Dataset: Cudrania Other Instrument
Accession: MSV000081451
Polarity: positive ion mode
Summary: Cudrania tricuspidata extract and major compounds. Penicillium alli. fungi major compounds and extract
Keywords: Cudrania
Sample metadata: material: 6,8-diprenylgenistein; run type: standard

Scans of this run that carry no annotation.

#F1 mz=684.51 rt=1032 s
238.81 (rel. 1)
269.09 (rel. 3)
285.10 (rel. 2)
298.99 (rel. 2)
325.12 (rel. 5)
341.20 (rel. 10)
342.98 (rel. 3)
355.21 (rel. 22)
358.87 (rel. 47)
429.32 (rel. 100)
445.25 (rel. 1)

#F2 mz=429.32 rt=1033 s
341.17 (rel. 21)
343.14 (rel. 4)
358.39 (rel. 18)
359.05 (rel. 100)

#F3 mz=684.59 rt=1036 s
221.14 (rel. 1)
238.90 (rel. 1)
269.04 (rel. 3)
285.07 (rel. 2)
299.00 (rel. 2)
325.16 (rel. 5)
341.22 (rel. 10)
342.79 (rel. 2)
355.22 (rel. 23)
358.88 (rel. 49)
429.22 (rel. 100)
445.27 (rel. 2)
489.30 (rel. 1)
666.93 (rel. 1)

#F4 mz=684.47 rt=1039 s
221.20 (rel. 1)
269.10 (rel. 3)
284.92 (rel. 2)
295.23 (rel. 1)
299.02 (rel. 2)
325.11 (rel. 6)
341.20 (rel. 9)
343.00 (rel. 3)
355.26 (rel. 20)
358.84 (rel. 50)
429.32 (rel. 100)
445.28 (rel. 2)

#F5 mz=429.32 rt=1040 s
341.14 (rel. 21)
343.16 (rel. 3)
358.37 (rel. 15)
358.98 (rel. 100)

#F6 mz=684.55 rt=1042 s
269.08 (rel. 4)
285.09 (rel. 3)
299.10 (rel. 2)
325.13 (rel. 5)
341.14 (rel. 11)
343.09 (rel. 2)
355.20 (rel. 19)
358.90 (rel. 46)
429.29 (rel. 100)
445.23 (rel. 2)
667.07 (rel. 1)

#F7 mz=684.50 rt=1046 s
269.03 (rel. 3)
285.02 (rel. 2)
298.88 (rel. 2)
325.10 (rel. 6)
341.21 (rel. 10)
343.07 (rel. 2)
355.21 (rel. 19)
358.38 (rel. 7)
359.05 (rel. 39)
429.32 (rel. 100)
445.32 (rel. 2)
666.84 (rel. 1)

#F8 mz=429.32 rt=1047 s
341.15 (rel. 23)
343.12 (rel. 4)
358.52 (rel. 40)
359.13 (rel. 100)
381.95 (rel. 1)

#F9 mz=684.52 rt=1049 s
269.09 (rel. 2)
285.07 (rel. 2)
299.08 (rel. 2)
325.16 (rel. 5)
341.19 (rel. 9)
342.97 (rel. 2)
355.27 (rel. 20)
358.45 (rel. 10)
359.07 (rel. 32)
429.32 (rel. 100)
445.25 (rel. 2)

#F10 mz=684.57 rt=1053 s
269.00 (rel. 4)
285.08 (rel. 2)
298.92 (rel. 2)
325.06 (rel. 5)
341.24 (rel. 11)
343.13 (rel. 1)
355.25 (rel. 20)
358.31 (rel. 6)
358.95 (rel. 41)
429.22 (rel. 100)
445.18 (rel. 2)
489.27 (rel. 1)
666.93 (rel. 1)

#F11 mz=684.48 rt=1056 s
238.90 (rel. 1)
269.18 (rel. 4)
285.14 (rel. 2)
295.24 (rel. 1)
298.98 (rel. 2)
325.14 (rel. 5)
341.15 (rel. 10)
343.14 (rel. 3)
355.20 (rel. 20)
358.94 (rel. 53)
429.33 (rel. 100)
445.23 (rel. 2)

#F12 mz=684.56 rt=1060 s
221.18 (rel. 1)
238.89 (rel. 1)
269.08 (rel. 4)
285.10 (rel. 2)
299.02 (rel. 1)
325.20 (rel. 6)
341.17 (rel. 9)
343.24 (rel. 1)
355.28 (rel. 21)
358.93 (rel. 50)
429.30 (rel. 100)
445.25 (rel. 2)

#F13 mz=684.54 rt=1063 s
221.07 (rel. 1)
269.09 (rel. 3)
285.09 (rel. 2)
299.05 (rel. 2)
325.11 (rel. 5)
341.15 (rel. 10)
342.74 (rel. 2)
355.27 (rel. 21)
358.89 (rel. 46)
429.21 (rel. 100)
445.20 (rel. 2)
447.01 (rel. 1)

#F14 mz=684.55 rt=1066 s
221.06 (rel. 1)
238.85 (rel. 1)
269.10 (rel. 3)
285.12 (rel. 2)
298.91 (rel. 2)
325.16 (rel. 5)
341.19 (rel. 10)
342.49 (rel. 1)
343.17 (rel. 1)
355.21 (rel. 22)
358.88 (rel. 47)
429.24 (rel. 100)
445.25 (rel. 2)
489.31 (rel. 1)

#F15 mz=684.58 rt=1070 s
221.03 (rel. 1)
269.08 (rel. 3)
285.13 (rel. 3)
298.95 (rel. 2)
325.07 (rel. 4)
341.19 (rel. 11)
342.78 (rel. 3)
355.19 (rel. 20)
358.96 (rel. 45)
429.25 (rel. 100)
445.23 (rel. 2)

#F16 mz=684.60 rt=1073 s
238.84 (rel. 1)
268.97 (rel. 3)
285.09 (rel. 2)
295.25 (rel. 1)
298.83 (rel. 2)
325.14 (rel. 4)
341.11 (rel. 11)
343.04 (rel. 2)
355.18 (rel. 20)
358.97 (rel. 48)
429.25 (rel. 100)
445.28 (rel. 2)

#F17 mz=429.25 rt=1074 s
341.26 (rel. 22)
343.08 (rel. 4)
358.43 (rel. 25)
359.10 (rel. 100)

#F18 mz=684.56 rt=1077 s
221.21 (rel. 1)
238.93 (rel. 1)
269.12 (rel. 3)
285.15 (rel. 1)
299.00 (rel. 1)
325.17 (rel. 5)
341.16 (rel. 10)
342.54 (rel. 1)
343.15 (rel. 1)
355.19 (rel. 20)
358.92 (rel. 49)
429.25 (rel. 100)
445.30 (rel. 2)

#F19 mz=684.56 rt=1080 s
221.03 (rel. 1)
238.90 (rel. 1)
269.12 (rel. 3)
285.12 (rel. 2)
298.98 (rel. 2)
325.16 (rel. 4)
341.18 (rel. 9)
342.84 (rel. 2)
355.24 (rel. 21)
358.86 (rel. 48)
429.22 (rel. 100)
445.20 (rel. 2)
489.36 (rel. 1)

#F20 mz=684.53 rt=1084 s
269.06 (rel. 3)
285.09 (rel. 2)
298.94 (rel. 2)
325.09 (rel. 5)
341.21 (rel. 10)
343.07 (rel. 2)
355.24 (rel. 18)
358.87 (rel. 48)
429.20 (rel. 100)
445.30 (rel. 1)
666.95 (rel. 1)

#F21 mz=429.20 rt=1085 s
341.23 (rel. 19)
343.08 (rel. 3)
358.31 (rel. 13)
358.94 (rel. 100)
381.94 (rel. 1)

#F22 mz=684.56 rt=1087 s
238.98 (rel. 1)
269.06 (rel. 3)
285.10 (rel. 2)
299.04 (rel. 2)
325.20 (rel. 5)
341.24 (rel. 9)
342.61 (rel. 1)
343.22 (rel. 1)
355.18 (rel. 20)
358.41 (rel. 8)
359.05 (rel. 38)
429.29 (rel. 100)
445.24 (rel. 2)

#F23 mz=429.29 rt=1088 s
341.24 (rel. 19)
343.21 (rel. 4)
358.37 (rel. 15)
358.97 (rel. 100)

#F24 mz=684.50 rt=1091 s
269.08 (rel. 3)
285.18 (rel. 2)
299.07 (rel. 2)
325.14 (rel. 6)
341.17 (rel. 12)
342.91 (rel. 3)
355.25 (rel. 23)
358.89 (rel. 46)
429.23 (rel. 100)
445.36 (rel. 3)

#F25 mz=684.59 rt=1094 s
269.12 (rel. 5)
285.14 (rel. 2)
325.17 (rel. 5)
341.19 (rel. 10)
343.05 (rel. 2)
355.29 (rel. 22)
357.53 (rel. 1)
358.87 (rel. 46)
429.31 (rel. 100)
445.27 (rel. 2)
489.32 (rel. 1)

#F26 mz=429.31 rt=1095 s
341.26 (rel. 18)
343.05 (rel. 3)
358.28 (rel. 13)
358.94 (rel. 100)

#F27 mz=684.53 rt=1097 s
269.12 (rel. 3)
285.11 (rel. 2)
299.03 (rel. 2)
325.17 (rel. 6)
341.15 (rel. 10)
343.10 (rel. 2)
355.29 (rel. 20)
358.94 (rel. 47)
429.22 (rel. 100)
445.32 (rel. 2)

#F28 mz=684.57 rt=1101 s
269.10 (rel. 3)
285.03 (rel. 2)
295.17 (rel. 1)
299.05 (rel. 1)
325.18 (rel. 5)
341.21 (rel. 10)
343.03 (rel. 1)
355.21 (rel. 19)
358.39 (rel. 7)
359.05 (rel. 40)
429.29 (rel. 100)
445.24 (rel. 2)

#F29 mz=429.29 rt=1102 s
341.14 (rel. 20)
343.07 (rel. 3)
358.31 (rel. 10)
358.95 (rel. 100)

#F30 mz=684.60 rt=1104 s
269.12 (rel. 4)
285.11 (rel. 2)
298.86 (rel. 2)
325.13 (rel. 5)
341.16 (rel. 10)
343.09 (rel. 1)
355.32 (rel. 20)
358.90 (rel. 48)
429.31 (rel. 100)
445.20 (rel. 2)
667.05 (rel. 1)

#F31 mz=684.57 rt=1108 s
221.13 (rel. 1)
238.88 (rel. 1)
269.10 (rel. 4)
285.10 (rel. 2)
299.01 (rel. 2)
325.19 (rel. 5)
341.16 (rel. 10)
342.79 (rel. 2)
355.19 (rel. 21)
358.88 (rel. 49)
429.30 (rel. 100)
445.14 (rel. 2)

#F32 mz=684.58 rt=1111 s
221.12 (rel. 1)
225.02 (rel. 1)
238.92 (rel. 2)
269.10 (rel. 3)
285.16 (rel. 2)
298.91 (rel. 2)
325.10 (rel. 5)
341.25 (rel. 9)
343.07 (rel. 2)
355.22 (rel. 21)
357.56 (rel. 1)
358.91 (rel. 47)
429.32 (rel. 100)
445.29 (rel. 2)

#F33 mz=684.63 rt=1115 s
269.10 (rel. 3)
285.10 (rel. 2)
299.05 (rel. 2)
325.17 (rel. 5)
341.20 (rel. 9)
343.11 (rel. 2)
355.22 (rel. 19)
358.90 (rel. 50)
429.21 (rel. 100)
445.34 (rel. 2)
489.31 (rel. 1)

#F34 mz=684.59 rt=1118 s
238.91 (rel. 1)
269.07 (rel. 4)
285.03 (rel. 3)
298.98 (rel. 1)
325.19 (rel. 5)
341.18 (rel. 9)
342.92 (rel. 2)
355.25 (rel. 20)
358.33 (rel. 5)
359.02 (rel. 43)
429.27 (rel. 100)
445.27 (rel. 2)

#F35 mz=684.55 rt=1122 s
221.19 (rel. 1)
269.04 (rel. 4)
285.11 (rel. 2)
299.06 (rel. 2)
325.08 (rel. 5)
341.22 (rel. 11)
343.08 (rel. 1)
355.19 (rel. 17)
358.86 (rel. 46)
429.29 (rel. 100)
445.42 (rel. 1)

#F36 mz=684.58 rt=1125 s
221.05 (rel. 1)
267.09 (rel. 1)
269.10 (rel. 3)
285.10 (rel. 2)
299.00 (rel. 2)
325.15 (rel. 5)
341.14 (rel. 10)
343.16 (rel. 3)
355.19 (rel. 19)
358.91 (rel. 43)
429.24 (rel. 100)
445.23 (rel. 2)

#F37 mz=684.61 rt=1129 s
269.12 (rel. 3)
285.06 (rel. 2)
295.26 (rel. 1)
298.98 (rel. 1)
325.14 (rel. 5)
341.20 (rel. 10)
342.97 (rel. 2)
355.21 (rel. 21)
358.34 (rel. 4)
359.01 (rel. 40)
429.23 (rel. 100)
445.20 (rel. 2)
446.73 (rel. 1)
489.25 (rel. 1)

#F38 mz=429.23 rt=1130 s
341.15 (rel. 18)
343.13 (rel. 3)
357.37 (rel. 2)
358.39 (rel. 13)
359.01 (rel. 100)

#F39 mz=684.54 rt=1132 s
221.10 (rel. 1)
238.97 (rel. 1)
269.05 (rel. 4)
285.17 (rel. 2)
299.00 (rel. 2)
325.14 (rel. 4)
341.25 (rel. 9)
342.95 (rel. 2)
355.26 (rel. 19)
358.85 (rel. 43)
429.21 (rel. 100)
445.23 (rel. 2)

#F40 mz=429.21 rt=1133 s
341.17 (rel. 21)
343.15 (rel. 3)
358.40 (rel. 18)
359.08 (rel. 100)
382.03 (rel. 1)

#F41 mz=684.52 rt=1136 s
238.97 (rel. 1)
269.13 (rel. 3)
285.09 (rel. 3)
299.05 (rel. 1)
325.18 (rel. 5)
341.20 (rel. 11)
343.05 (rel. 2)
355.20 (rel. 20)
358.33 (rel. 8)
359.04 (rel. 38)
429.24 (rel. 100)
445.23 (rel. 2)

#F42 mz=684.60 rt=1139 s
269.12 (rel. 3)
285.09 (rel. 2)
299.04 (rel. 2)
325.18 (rel. 4)
341.08 (rel. 10)
355.29 (rel. 22)
358.39 (rel. 8)
359.05 (rel. 36)
429.20 (rel. 100)
445.29 (rel. 3)

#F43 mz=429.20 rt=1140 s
341.20 (rel. 18)
343.16 (rel. 3)
358.28 (rel. 13)
358.95 (rel. 100)

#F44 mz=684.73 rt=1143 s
225.06 (rel. 1)
239.00 (rel. 1)
269.10 (rel. 4)
285.05 (rel. 2)
299.03 (rel. 2)
325.08 (rel. 4)
341.13 (rel. 9)
342.31 (rel. 1)
343.14 (rel. 2)
355.27 (rel. 20)
358.88 (rel. 46)
429.24 (rel. 100)
430.23 (rel. 3)
445.24 (rel. 2)

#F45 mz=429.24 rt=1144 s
341.22 (rel. 19)
343.14 (rel. 3)
358.23 (rel. 10)
358.88 (rel. 100)

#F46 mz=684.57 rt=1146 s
221.13 (rel. 1)
269.10 (rel. 4)
285.03 (rel. 3)
298.85 (rel. 2)
325.15 (rel. 6)
341.13 (rel. 10)
343.10 (rel. 2)
355.15 (rel. 17)
358.88 (rel. 47)
429.24 (rel. 100)
445.27 (rel. 2)

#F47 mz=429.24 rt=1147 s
341.22 (rel. 18)
343.17 (rel. 2)
358.29 (rel. 12)
358.95 (rel. 100)

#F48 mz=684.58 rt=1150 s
239.03 (rel. 1)
269.01 (rel. 3)
285.09 (rel. 3)
299.06 (rel. 2)
325.19 (rel. 5)
341.21 (rel. 9)
342.99 (rel. 2)
355.18 (rel. 21)
358.88 (rel. 46)
429.24 (rel. 100)
445.23 (rel. 2)

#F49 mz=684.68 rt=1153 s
221.12 (rel. 1)
238.90 (rel. 1)
269.13 (rel. 4)
285.08 (rel. 2)
298.92 (rel. 2)
325.16 (rel. 5)
341.22 (rel. 9)
342.90 (rel. 2)
355.26 (rel. 20)
358.83 (rel. 45)
429.22 (rel. 100)
445.24 (rel. 2)

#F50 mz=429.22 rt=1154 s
341.16 (rel. 18)
343.05 (rel. 4)
357.42 (rel. 1)
358.43 (rel. 18)
359.06 (rel. 100)

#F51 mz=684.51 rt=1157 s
269.01 (rel. 3)
285.01 (rel. 2)
299.02 (rel. 2)
325.11 (rel. 5)
341.17 (rel. 10)
343.14 (rel. 1)
355.16 (rel. 22)
358.30 (rel. 6)
358.95 (rel. 43)
429.32 (rel. 100)
445.29 (rel. 2)
489.24 (rel. 1)

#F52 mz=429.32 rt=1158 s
341.20 (rel. 21)
343.21 (rel. 3)
358.36 (rel. 18)
358.97 (rel. 100)

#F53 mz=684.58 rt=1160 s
220.99 (rel. 1)
269.13 (rel. 4)
285.18 (rel. 2)
299.01 (rel. 2)
325.14 (rel. 5)
341.20 (rel. 11)
342.82 (rel. 1)
355.27 (rel. 19)
358.91 (rel. 45)
429.23 (rel. 100)
445.32 (rel. 3)
489.33 (rel. 1)

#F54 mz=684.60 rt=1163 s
221.11 (rel. 1)
238.95 (rel. 1)
269.06 (rel. 3)
285.09 (rel. 2)
298.88 (rel. 1)
325.17 (rel. 5)
341.16 (rel. 10)
342.70 (rel. 1)
343.31 (rel. 1)
355.16 (rel. 21)
358.33 (rel. 7)
358.97 (rel. 38)
429.25 (rel. 100)
445.24 (rel. 2)

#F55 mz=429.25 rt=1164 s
341.17 (rel. 19)
343.09 (rel. 3)
358.33 (rel. 12)
359.01 (rel. 100)

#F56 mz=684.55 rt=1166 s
239.01 (rel. 1)
269.10 (rel. 2)
285.12 (rel. 2)
295.21 (rel. 1)
299.05 (rel. 2)
325.13 (rel. 5)
341.12 (rel. 12)
343.13 (rel. 1)
355.27 (rel. 21)
358.22 (rel. 4)
359.00 (rel. 44)
429.22 (rel. 100)
445.23 (rel. 2)

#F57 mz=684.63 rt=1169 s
269.11 (rel. 3)
284.99 (rel. 3)
299.07 (rel. 2)
325.16 (rel. 5)
341.14 (rel. 9)
342.99 (rel. 2)
355.26 (rel. 18)
358.90 (rel. 46)
429.24 (rel. 100)
445.27 (rel. 3)

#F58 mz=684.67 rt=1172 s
221.13 (rel. 1)
269.01 (rel. 3)
285.09 (rel. 3)
295.13 (rel. 1)
298.96 (rel. 2)
325.16 (rel. 5)
341.17 (rel. 9)
342.62 (rel. 1)
355.24 (rel. 20)
358.89 (rel. 43)
429.26 (rel. 100)
445.25 (rel. 2)

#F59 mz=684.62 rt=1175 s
221.14 (rel. 1)
238.90 (rel. 1)
269.12 (rel. 4)
285.11 (rel. 3)
299.08 (rel. 2)
325.17 (rel. 4)
341.21 (rel. 10)
342.93 (rel. 2)
355.19 (rel. 21)
358.88 (rel. 47)
429.31 (rel. 100)
445.33 (rel. 2)

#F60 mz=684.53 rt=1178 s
238.77 (rel. 1)
269.08 (rel. 3)
284.99 (rel. 2)
298.88 (rel. 1)
325.06 (rel. 4)
341.23 (rel. 10)
342.99 (rel. 1)
355.19 (rel. 17)
358.44 (rel. 12)
359.06 (rel. 33)
429.31 (rel. 100)
445.27 (rel. 3)

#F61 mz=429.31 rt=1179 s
341.23 (rel. 17)
343.10 (rel. 2)
358.23 (rel. 13)
358.97 (rel. 100)

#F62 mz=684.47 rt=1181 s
241.12 (rel. 1)
269.11 (rel. 4)
285.06 (rel. 2)
298.96 (rel. 2)
325.07 (rel. 5)
341.13 (rel. 10)
342.95 (rel. 2)
355.20 (rel. 22)
358.38 (rel. 8)
359.07 (rel. 43)
429.27 (rel. 100)
445.33 (rel. 2)

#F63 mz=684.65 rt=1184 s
238.99 (rel. 1)
269.01 (rel. 3)
284.95 (rel. 2)
298.97 (rel. 2)
325.04 (rel. 4)
341.13 (rel. 9)
342.85 (rel. 2)
355.16 (rel. 20)
358.38 (rel. 6)
358.98 (rel. 38)
429.26 (rel. 100)
445.23 (rel. 2)

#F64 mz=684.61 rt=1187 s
221.17 (rel. 1)
269.10 (rel. 3)
285.02 (rel. 2)
298.94 (rel. 2)
325.17 (rel. 5)
341.12 (rel. 9)
342.87 (rel. 2)
355.24 (rel. 21)
358.87 (rel. 47)
429.30 (rel. 100)
445.23 (rel. 2)
489.24 (rel. 1)

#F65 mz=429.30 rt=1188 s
341.14 (rel. 22)
343.09 (rel. 3)
358.38 (rel. 16)
359.06 (rel. 100)

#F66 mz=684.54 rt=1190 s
238.85 (rel. 1)
269.08 (rel. 3)
285.01 (rel. 2)
298.99 (rel. 2)
325.07 (rel. 5)
341.15 (rel. 9)
342.79 (rel. 2)
355.17 (rel. 20)
358.88 (rel. 48)
429.24 (rel. 100)
445.27 (rel. 3)

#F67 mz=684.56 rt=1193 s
221.08 (rel. 2)
238.97 (rel. 1)
269.11 (rel. 3)
285.10 (rel. 2)
298.93 (rel. 2)
325.20 (rel. 5)
341.23 (rel. 11)
343.05 (rel. 2)
355.28 (rel. 18)
358.41 (rel. 9)
359.04 (rel. 39)
429.25 (rel. 100)
445.32 (rel. 2)

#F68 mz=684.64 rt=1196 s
221.16 (rel. 1)
269.02 (rel. 3)
285.09 (rel. 2)
299.00 (rel. 2)
325.10 (rel. 6)
341.12 (rel. 10)
343.02 (rel. 3)
355.27 (rel. 19)
358.88 (rel. 46)
429.21 (rel. 100)
445.21 (rel. 2)
489.29 (rel. 1)
666.98 (rel. 1)

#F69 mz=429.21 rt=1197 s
341.16 (rel. 20)
343.15 (rel. 2)
358.36 (rel. 17)
358.99 (rel. 100)

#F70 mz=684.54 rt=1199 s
238.78 (rel. 1)
268.99 (rel. 3)
285.00 (rel. 2)
299.02 (rel. 2)
325.17 (rel. 5)
341.11 (rel. 9)
343.06 (rel. 2)
355.27 (rel. 20)
358.26 (rel. 6)
359.02 (rel. 42)
371.27 (rel. 1)
429.21 (rel. 100)
445.18 (rel. 1)
489.28 (rel. 1)

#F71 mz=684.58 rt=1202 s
221.18 (rel. 1)
238.92 (rel. 1)
269.00 (rel. 4)
285.12 (rel. 2)
298.94 (rel. 2)
325.07 (rel. 5)
341.15 (rel. 9)
342.99 (rel. 2)
355.19 (rel. 22)
358.88 (rel. 46)
429.24 (rel. 100)
445.29 (rel. 2)
489.25 (rel. 1)

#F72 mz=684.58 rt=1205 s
238.93 (rel. 1)
269.06 (rel. 4)
285.10 (rel. 2)
298.99 (rel. 2)
325.16 (rel. 5)
341.13 (rel. 10)
342.98 (rel. 2)
355.27 (rel. 20)
358.48 (rel. 10)
359.08 (rel. 41)
429.22 (rel. 100)
445.40 (rel. 2)
489.20 (rel. 1)

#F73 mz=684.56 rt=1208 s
221.11 (rel. 1)
238.90 (rel. 1)
268.94 (rel. 3)
285.09 (rel. 3)
298.96 (rel. 3)
325.11 (rel. 5)
341.22 (rel. 11)
343.14 (rel. 1)
355.23 (rel. 21)
358.94 (rel. 46)
429.25 (rel. 100)
445.27 (rel. 2)
489.32 (rel. 1)

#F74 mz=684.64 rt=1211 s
238.95 (rel. 1)
269.07 (rel. 3)
285.12 (rel. 2)
299.07 (rel. 2)
325.08 (rel. 5)
341.20 (rel. 10)
342.91 (rel. 2)
355.29 (rel. 19)
358.88 (rel. 47)
429.22 (rel. 100)
445.29 (rel. 2)
